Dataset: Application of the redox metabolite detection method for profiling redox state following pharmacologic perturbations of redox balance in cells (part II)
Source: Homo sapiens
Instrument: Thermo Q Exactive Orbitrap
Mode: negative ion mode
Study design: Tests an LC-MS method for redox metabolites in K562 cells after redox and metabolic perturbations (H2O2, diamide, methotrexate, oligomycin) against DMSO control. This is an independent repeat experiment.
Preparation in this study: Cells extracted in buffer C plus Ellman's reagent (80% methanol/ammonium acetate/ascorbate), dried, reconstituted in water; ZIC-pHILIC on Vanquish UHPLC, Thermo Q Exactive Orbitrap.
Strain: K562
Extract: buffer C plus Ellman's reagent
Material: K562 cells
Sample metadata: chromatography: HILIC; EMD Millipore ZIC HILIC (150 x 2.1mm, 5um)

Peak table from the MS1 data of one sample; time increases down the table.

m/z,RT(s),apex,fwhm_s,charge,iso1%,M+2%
207.015,570,5.6e5,9,-,-,-
315.012,570,5.2e5,11,1,6,-
375.038,570,4.6e5,9,-,-,-
225.100,570,4.1e5,6,-,-,-
389.015,570,3.0e5,9,1,5,-
297.047,570,2.5e5,6,-,-,-
663.154,570,2.5e5,6,1,14,-
324.095,570,2.3e5,6,-,-,-
361.047,570,2.1e5,21,-,-,-
387.034,570,1.9e5,11,-,-,-
391.033,572,7.8e4,15,-,-,-
535.027,573,6.0e5,20,1,22,34
573.032,573,3.8e5,7,1,49,-
529.087,573,3.6e5,7,-,-,-
281.249,573,2.6e5,10,-,-,-
393.049,573,2.4e5,6,-,-,-
373.028,573,2.0e5,13,-,-,-
311.169,573,2.0e5,11,-,-,-
639.156,573,1.9e5,6,-,-,-
389.004,573,1.7e5,6,-,-,-
389.050,573,1.5e5,6,-,-,-
390.081,575,9.9e5,10,1,12,-
396.999,575,4.6e5,11,1,5,-
483.106,575,4.3e5,9,1,8,-
130.087,575,3.2e5,101,-,-,-
690.174,575,3.1e5,10,1,29,-
349.042,575,1.4e5,10,-,-,-
533.115,575,1.0e5,6,-,-,-
577.235,575,1.0e5,6,3,121,-
398.137,575,1.0e5,6,-,-,-
241.218,575,9.0e4,6,-,-,-
396.962,575,8.8e4,9,-,-,-
473.187,575,8.5e4,4,-,-,-
335.017,575,8.5e4,6,-,-,-
346.139,575,7.5e4,6,-,-,-
556.107,576,7.1e4,9,-,-,-
368.056,577,1.2e6,11,1,28,-
341.052,577,9.6e5,15,1,14,-
195.051,577,7.3e5,19,-,-,-
309.019,577,3.0e5,15,1,8,-
190.036,577,2.1e5,11,-,-,-
84.009,577,2.1e5,9,-,-,-
251.052,577,1.6e5,6,-,-,-
305.052,577,1.3e5,9,-,-,-
228.997,577,1.1e5,6,-,-,-
339.058,577,1.0e5,9,-,-,-
275.013,577,9.7e4,9,-,-,-
353.010,577,9.6e4,6,-,-,-
563.141,577,9.3e4,4,-,-,-
337.041,577,9.1e4,13,-,-,-
321.001,577,9.0e4,6,-,-,-
568.131,577,8.9e4,6,-,-,-
550.118,577,8.7e4,11,1,20,-
328.128,577,8.5e4,9,-,-,-
297.883,577,8.4e4,6,-,-,-
267.075,577,8.0e4,6,-,-,-
573.149,578,1.5e5,9,1,10,-
666.174,578,1.2e5,9,1,7,-
245.056,578,1.1e5,15,-,-,-
397.131,578,8.8e4,15,-,-,-
138.020,579,6.4e5,19,-,-,-
717.193,579,6.3e5,11,-,-,-
154.062,579,6.0e5,39,-,-,-
724.227,579,3.7e5,9,-,-,-
110.985,579,3.6e5,11,-,-,-
80.965,579,3.4e5,34,-,-,-
287.102,579,3.3e5,8,-,-,-
166.054,579,2.8e5,26,-,-,-
122.033,579,2.4e5,45,-,-,-
220.033,579,2.2e5,12,-,-,-
227.202,579,2.2e5,12,-,-,-
244.046,579,1.5e5,6,-,-,-
314.112,579,1.3e5,6,-,-,-
312.086,579,1.1e5,6,-,-,-
242.080,579,8.5e4,6,-,-,-
364.992,579,8.0e4,6,-,-,-
282.252,579,7.9e4,6,-,-,-
392.097,579,7.6e4,6,-,-,-
250.145,579,7.5e4,6,-,-,-
394.068,579,6.7e4,6,-,-,-
269.248,579,6.2e4,6,-,-,-
257.091,580,4.0e5,6,-,-,-
514.138,580,3.2e5,13,-,-,-
322.078,580,2.1e5,11,-,-,-
445.092,580,1.6e5,9,-,-,-
294.051,580,1.4e5,11,-,-,-
95.962,581,1.1e6,15,-,-,-
91.022,581,1.0e6,96,-,-,-
218.036,581,8.7e5,11,-,-,-
365.126,581,8.1e5,10,-,-,-
174.048,581,7.2e5,11,-,-,-
688.215,581,7.1e5,9,1,24,4
505.144,581,6.7e5,9,1,18,2
167.035,581,4.9e5,13,-,-,-
337.094,581,4.9e5,10,1,3,-
307.074,581,4.9e5,11,1,3,-
871.282,581,4.8e5,9,-,-,-
397.116,581,4.7e5,6,1,4,-
123.993,581,4.5e5,11,-,-,-
146.054,581,3.1e5,11,-,-,-
